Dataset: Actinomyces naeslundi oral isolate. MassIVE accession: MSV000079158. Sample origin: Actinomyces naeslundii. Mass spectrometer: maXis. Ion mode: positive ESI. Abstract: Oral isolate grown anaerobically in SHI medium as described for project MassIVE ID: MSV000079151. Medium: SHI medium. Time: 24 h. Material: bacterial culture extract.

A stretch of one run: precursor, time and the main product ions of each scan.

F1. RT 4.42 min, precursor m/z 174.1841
vs over 50%:
174.185
m 5 to 20%:
98.972,100.986,131.048,132.001,132.962,150.015,153.009,156.171,160.986,165.000
w up to 5%:
108.006,123.918,128.985,133.010,133.927,146.996,154.032,160.110

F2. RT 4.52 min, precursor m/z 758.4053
vs over 50%:
227.103,344.179,758.401
s 20 to 50%:
148.057,217.135,339.783,588.300
m 5 to 20%:
134.998,169.098,169.134,199.110,229.115,247.127,268.165,345.179,374.164,423.918,437.981,449.194,481.906,483.699,693.718

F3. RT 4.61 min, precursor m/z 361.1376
vs over 50%:
361.138
s 20 to 50%:
227.118,273.120,301.118
m 5 to 20%:
132.011,164.995,185.104,196.102,200.092,200.122,205.161,213.101,242.108,244.114,255.113,257.125,283.109,285.111,325.109,333.140,343.245,347.026

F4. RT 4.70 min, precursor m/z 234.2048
vs over 50%:
234.204
s 20 to 50%:
186.182
m 5 to 20%:
100.968,118.084,122.082,154.161,159.100,159.157,165.003,178.960,187.191,188.108,191.872,191.971,194.936,202.955,204.091,211.128,216.200,218.996,230.962,232.093

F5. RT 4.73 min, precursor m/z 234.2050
vs over 50%:
234.206
s 20 to 50%:
186.184
m 5 to 20%:
104.071,109.942,112.991,118.084,122.084,140.952,146.080,155.042,166.119,168.007,173.969,174.965,187.188,188.113,192.081,192.973,194.932,198.915,211.976,214.991

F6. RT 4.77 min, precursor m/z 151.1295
vs over 50%:
135.104
s 20 to 50%:
134.095,151.131
m 5 to 20%:
110.978,120.078,132.003,136.104,146.996,148.110
w up to 5%:
97.969,108.908,128.992,135.132,137.113

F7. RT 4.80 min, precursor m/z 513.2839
vs over 50%:
245.112,414.214
s 20 to 50%:
120.081,143.013,171.149,199.146,218.132,414.717,455.270,456.267
m 5 to 20%:
209.100,246.113,247.127,261.970,282.948,301.024,309.967,342.184,357.383,415.721,428.267,441.215

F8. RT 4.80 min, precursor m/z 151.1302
vs over 50%:
135.103
s 20 to 50%:
134.096,151.131
m 5 to 20%:
120.080,148.111
w up to 5%:
91.055,105.046,107.074,128.019,132.000,135.063,136.105,147.105

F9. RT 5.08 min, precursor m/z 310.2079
vs over 50%:
250.176
s 20 to 50%:
268.080
m 5 to 20%:
131.007,165.077,183.979,198.960,208.942,210.894,219.111,222.147,228.847,246.924,251.181,253.960,259.903,285.081,288.901,288.935,294.964,295.152,302.867,310.208

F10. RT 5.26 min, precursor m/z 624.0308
vs over 50%:
622.029
m 5 to 20%:
413.978,475.993,477.987,540.004,558.014
w up to 5%:
393.969,455.986

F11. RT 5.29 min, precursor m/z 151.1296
vs over 50%:
134.095,135.103
s 20 to 50%:
151.131
m 5 to 20%:
110.973,120.078,136.109
w up to 5%:
122.099,132.081,133.005,137.108

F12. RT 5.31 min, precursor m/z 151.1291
vs over 50%:
134.094,135.104
s 20 to 50%:
151.130
m 5 to 20%:
91.057,106.064,110.012,110.983,116.930,120.079,128.051,132.004,136.107,137.113,149.124
w up to 5%:
105.058,107.073,121.079,130.018,134.945,134.982

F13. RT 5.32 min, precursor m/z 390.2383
vs over 50%:
188.141,390.232
s 20 to 50%:
116.958,185.077,188.067,199.984,205.917,227.089,246.158,247.089,273.164,277.154,288.904,314.931,326.989,331.956,332.700,338.947,358.000,369.015,387.986,388.276

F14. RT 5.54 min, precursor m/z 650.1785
vs over 50%:
650.178
s 20 to 50%:
518.141,531.145,591.167
m 5 to 20%:
186.167,235.119,254.118,259.127,359.992,375.146,393.001,419.158,420.414,430.847,482.846,519.143,560.145,578.901,580.353,590.161,593.152,648.189

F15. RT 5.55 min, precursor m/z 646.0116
vs over 50%:
644.009
m 5 to 20%:
646.013
w up to 5%:
292.699

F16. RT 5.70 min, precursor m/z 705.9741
vs over 50%:
644.009
m 5 to 20%:
225.102,267.240,288.958,358.189,385.982,451.923,503.051,536.865,540.015,544.520,546.956,564.535,585.254,588.001,593.181,606.125,644.188,645.016,648.058,665.973,686.592

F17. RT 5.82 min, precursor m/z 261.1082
vs over 50%:
261.108
m 5 to 20%:
143.037,144.892,147.054,154.955,160.988,167.034,170.064,171.990,177.208,187.923,193.142,201.950,207.044,214.974,223.094,224.965,232.089,240.005,241.911,245.129,259.143

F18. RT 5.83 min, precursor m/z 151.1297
vs over 50%:
135.103
s 20 to 50%:
134.095,151.130
m 5 to 20%:
90.973,120.079,128.987,136.105,137.109
w up to 5%:
121.084,124.071,128.019,132.001,149.117

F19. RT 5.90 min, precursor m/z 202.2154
vs over 50%:
202.216
m 5 to 20%:
101.945,114.961,114.993,116.954,143.950,158.979,159.012,160.958,163.137,168.927,174.022,176.983,178.999,180.947,181.070,183.001,184.205,188.018,188.138,199.045

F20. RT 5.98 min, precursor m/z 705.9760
vs over 50%:
644.009
m 5 to 20%:
101.076,159.085,229.100,230.104,338.204,373.141,403.182,490.666,509.020,518.932,552.275,558.320,560.688,607.616,641.352,645.016,646.010,646.149,664.160,673.354,686.749

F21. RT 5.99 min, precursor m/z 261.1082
vs over 50%:
261.111
m 5 to 20%:
96.001,98.972,146.897,147.958,155.965,158.040,162.936,173.012,180.033,180.944,183.906,193.004,207.002,220.927,221.131,223.130,224.971,228.944,242.097,259.162,259.277

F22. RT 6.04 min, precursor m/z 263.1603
vs over 50%:
263.159
s 20 to 50%:
101.951,146.989,156.993,174.989,182.906,214.212,251.028,261.128
m 5 to 20%:
136.929,146.965,151.048,175.993,176.917,193.879,193.917,205.173,215.213,219.014,239.953,241.970,245.216

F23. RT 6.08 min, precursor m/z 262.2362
vs over 50%:
262.238
s 20 to 50%:
214.215
m 5 to 20%:
215.224
w up to 5%:
116.935,119.047,122.082,142.925,149.010,152.965,157.827,165.005,170.189,170.212,208.973,216.951,220.938,222.940,234.926,237.024,238.961,244.229,245.235

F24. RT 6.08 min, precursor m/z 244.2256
vs over 50%:
226.216,244.226
m 5 to 20%:
52.928,107.049,120.080,138.122,160.948,165.044,171.003,180.173,185.131,200.102,207.142,208.172,209.146,209.996,210.140,215.897,226.180,227.167,228.221,228.850

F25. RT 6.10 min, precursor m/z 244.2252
vs over 50%:
226.216
s 20 to 50%:
244.225
m 5 to 20%:
98.935,100.073,105.073,121.027,124.020,144.005,148.896,149.035,160.982,161.980,173.943,184.198,187.132,192.937,198.139,205.940,208.171,218.999,227.226,228.215

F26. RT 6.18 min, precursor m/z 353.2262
vs over 50%:
353.230
m 5 to 20%:
135.000,154.908,187.950,190.026,204.979,210.923,212.983,213.931,222.871,230.938,248.989,253.988,256.134,283.876,285.168,287.064,292.920,298.990,313.092,314.719,340.128

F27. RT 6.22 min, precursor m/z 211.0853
vs over 50%:
193.078,211.087
s 20 to 50%:
169.074,194.079
m 5 to 20%:
110.082,141.004,147.994,151.923,160.996,165.008,167.061,168.061,169.025,169.932,170.077,174.987,177.057,182.084,186.004,186.959,192.064,209.114

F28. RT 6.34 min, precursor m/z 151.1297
vs over 50%:
135.103
s 20 to 50%:
134.096,151.129
m 5 to 20%:
110.012,120.080,132.002,136.108

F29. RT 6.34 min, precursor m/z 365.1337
vs over 50%:
365.134
m 5 to 20%:
165.901,180.030,183.038,191.924,202.989,205.906,210.980,212.011,229.920,233.112,236.901,247.913,261.036,266.863,267.100,289.111,300.106,317.153,318.945,323.239,354.788

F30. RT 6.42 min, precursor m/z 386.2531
vs over 50%:
350.233,368.240
s 20 to 50%:
159.115,275.204,276.203,304.222,351.235
m 5 to 20%:
120.089,141.073,169.875,171.112,177.126,211.148,230.195,293.216,303.051,305.236,317.107,322.243,341.013,341.127,361.019
